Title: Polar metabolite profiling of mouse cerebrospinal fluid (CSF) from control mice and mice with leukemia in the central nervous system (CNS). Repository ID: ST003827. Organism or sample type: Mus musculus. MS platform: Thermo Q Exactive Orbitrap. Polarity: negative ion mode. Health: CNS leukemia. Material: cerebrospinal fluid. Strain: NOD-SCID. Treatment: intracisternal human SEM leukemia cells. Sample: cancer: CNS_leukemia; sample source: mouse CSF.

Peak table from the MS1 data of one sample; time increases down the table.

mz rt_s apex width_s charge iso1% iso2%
332.032 487 8.0e5 10 - - -
315.036 487 5.4e5 14 - - -
447.059 487 5.1e5 11 - - -
370.064 487 5.0e5 17 - - -
617.123 487 4.9e5 29 - - -
327.047 488 2.9e6 10 - - -
333.028 488 2.6e6 17 - - -
466.102 488 4.4e5 14 - - -
127.004 488 3.7e6 27 - - -
364.069 488 3.6e6 8 1 24 -
332.044 488 2.9e6 13 - - -
82.030 488 2.6e6 44 - - -
126.020 488 2.3e6 43 - - -
345.027 488 9.5e5 10 - - -
435.060 488 8.2e5 14 - - -
494.083 488 7.7e5 10 - - -
154.034 488 7.3e5 22 - - -
356.084 488 7.3e5 7 - - -
193.055 488 6.2e5 10 - - -
375.038 488 6.2e5 8 - - -
266.998 488 6.2e5 14 - - -
234.062 490 4.9e6 26 1 12 -
123.056 490 2.6e6 70 - - -
170.994 490 1.8e6 19 - - -
335.070 490 1.2e6 14 - - -
255.062 490 9.9e5 10 - - -
197.009 490 9.0e5 17 - - -
334.067 490 8.0e5 5 - - -
127.021 490 6.8e5 11 - - -
543.048 490 4.8e5 10 - - -
426.938 491 5.6e6 3 - - -
229.987 491 4.0e6 3 - - -
276.988 491 3.5e6 3 - - -
260.993 491 2.9e6 3 - - -
277.996 491 1.7e6 3 - - -
376.051 491 1.3e6 14 - - -
558.998 491 1.2e6 4 - - -
352.971 491 1.2e6 3 - - -
371.019 491 5.1e5 10 - - -
138.986 492 4.1e6 6 - - -
275.014 492 1.3e6 3 - - -
372.079 492 1.1e6 18 - - -
130.051 492 5.8e5 19 - - -
413.020 492 4.6e5 5 - - -
198.986 492 4.5e5 6 - - -
110.025 493 1.7e6 41 - - -
457.084 493 9.8e5 14 - - -
231.032 493 7.6e5 14 - - -
122.025 493 7.1e5 24 - - -
163.080 493 6.9e5 10 - - -
354.057 493 5.5e5 13 - - -
396.025 493 4.9e5 3 - - -
446.991 494 3.1e6 14 1 21 -
542.046 494 1.4e6 12 - - -
352.057 494 8.3e5 13 - - -
353.054 495 3.7e6 15 - - -
290.057 495 2.1e6 14 - - -
131.035 495 1.9e6 29 - - -
247.063 495 1.2e6 13 - - -
162.970 495 1.1e6 8 - - -
83.762 495 1.0e6 14 - - -
277.044 495 8.8e5 5 - - -
380.065 495 7.8e5 5 - - -
287.052 495 7.0e5 14 - - -
477.070 495 6.2e5 21 - - -
386.095 495 5.2e5 13 - - -
341.833 495 4.5e5 5 - - -
86.025 496 5.2e6 25 - - -
178.992 496 7.3e5 10 - - -
596.066 496 4.7e5 11 - - -
394.081 497 3.7e6 10 - - -
291.072 498 3.9e6 17 1 10 -
353.090 498 2.1e6 12 1 13 -
223.065 498 1.3e6 8 - - -
103.007 498 1.1e6 6 - - -
393.083 498 1.1e6 15 - - -
157.037 498 1.1e6 16 - - -
184.025 498 5.9e5 8 - - -
247.094 498 5.5e5 8 - - -
223.046 498 5.3e5 4 - - -
261.073 498 5.1e5 17 - - -
175.025 498 4.8e5 8 - - -
114.020 498 4.4e5 11 - - -
181.072 499 4.9e6 14 - - -
163.034 499 2.6e6 16 - - -
163.036 499 1.3e6 6 - - -
249.062 499 1.1e6 14 - - -
152.036 499 5.9e5 13 - - -
395.084 499 5.9e5 13 - - -
166.033 499 5.7e5 8 - - -
193.008 499 5.7e5 6 - - -
230.067 499 5.6e5 8 - - -
137.105 499 5.2e5 8 - - -
136.994 499 4.8e5 14 - - -
271.960 501 6.6e5 11 - - -
155.018 501 2.0e6 49 - - -
197.003 501 9.5e5 10 - - -
139.051 501 7.0e5 24 - - -
467.086 501 6.3e5 11 - - -
140.919 501 5.7e5 8 - - -
120.067 501 5.2e5 16 - - -
243.062 501 5.1e5 10 - - -
334.880 501 5.0e5 7 - - -
96.970 503 5.5e6 6 - - -
169.992 503 4.9e6 6 - - -
249.042 503 3.9e6 13 1 8 -
350.976 503 3.5e6 3 - - -
276.988 503 3.4e6 3 - - -
426.938 503 3.3e6 3 - - -
152.989 503 3.2e6 6 - - -
138.986 503 2.9e6 5 - - -
321.985 503 1.9e6 4 - - -
260.993 503 1.6e6 5 - - -
558.998 503 1.4e6 4 - - -
248.046 503 9.4e5 12 - - -
289.029 503 8.8e5 5 - - -
248.078 503 8.7e5 5 - - -
110.991 503 8.0e5 8 - - -
371.019 503 7.7e5 4 - - -
142.917 503 7.1e5 10 - - -
156.002 503 6.9e5 13 - - -
181.062 503 6.2e5 13 - - -
411.068 503 5.9e5 10 - - -
352.972 503 5.6e5 5 - - -
276.073 503 4.7e5 10 - - -
295.048 503 4.5e5 8 - - -
625.951 503 4.5e5 3 - - -
373.070 504 3.5e6 10 1 24 -
345.075 504 3.1e6 8 - - -
80.917 504 2.9e6 16 - - -
78.919 504 2.7e6 17 - - -
121.041 504 1.7e6 71 - - -
273.062 504 1.2e6 13 - - -
174.013 504 1.1e6 27 - - -
224.763 504 7.0e5 7 - - -
74.025 504 6.4e5 13 - - -
367.089 504 4.7e5 13 - - -
375.086 505 5.7e5 9 - - -
109.041 506 3.7e6 13 - - -
219.051 506 3.2e6 16 - - -
157.062 506 1.6e6 13 - - -
244.949 506 1.6e6 8 - - -
403.111 506 1.3e6 6 1 10 -
269.962 506 1.1e6 8 - - -
344.079 506 9.2e5 5 - - -
282.976 506 8.9e5 6 - - -
280.978 506 8.8e5 10 - - -
346.079 506 8.5e5 6 - - -
202.049 506 6.9e5 8 - - -
401.037 506 6.8e5 6 - - -
369.081 506 5.8e5 6 - - -
189.041 506 5.7e5 11 - - -
391.070 506 5.7e5 7 - - -
160.992 506 5.6e5 8 - - -
363.094 506 5.5e5 6 - - -
345.046 506 4.7e5 6 - - -
297.047 506 4.6e5 3 - - -
418.996 507 1.7e6 18 - - -
403.053 507 5.9e5 6 - - -
357.047 507 4.5e5 14 - - -
167.021 509 5.1e6 13 - - -
546.958 509 3.7e6 14 - - -
211.001 509 2.8e6 11 - - -
245.044 509 2.2e6 8 - - -
397.964 509 1.9e6 5 - - -
163.082 509 1.8e6 5 - - -
331.054 509 1.8e6 10 - - -
259.985 509 1.7e6 4 - - -
242.951 509 1.7e6 7 - - -
212.057 509 1.6e6 13 - - -
337.089 509 1.3e6 12 - - -
558.998 509 1.2e6 6 - - -
276.987 509 1.2e6 5 - - -
371.030 509 1.1e6 13 - - -
226.013 509 1.0e6 7 - - -
419.998 509 4.5e5 5 - - -
338.062 510 5.0e6 22 1 29 -
367.100 510 9.4e5 11 - - -
246.062 511 1.9e6 9 - - -
353.019 511 1.5e6 10 - - -
517.051 511 1.1e6 6 1 16 -
166.032 511 1.1e6 6 - - -
547.961 511 9.0e5 15 - - -
292.087 511 7.5e5 11 - - -
357.068 511 7.3e5 5 - - -
548.954 511 6.1e5 10 - - -
375.034 511 6.0e5 5 - - -
278.926 511 4.7e5 5 - - -
303.059 511 4.5e5 5 - - -
349.040 512 4.2e6 13 - - -
515.035 512 3.7e6 13 - - -
105.008 512 3.4e6 13 - - -
162.969 512 2.9e6 10 - - -
135.019 512 2.8e6 8 - - -
135.038 512 2.7e6 8 - - -
216.954 512 2.7e6 10 - - -
215.068 512 2.3e6 8 - - -
506.981 512 2.1e6 14 - - -
214.956 512 2.1e6 14 - - -
329.062 512 2.0e6 10 - - -
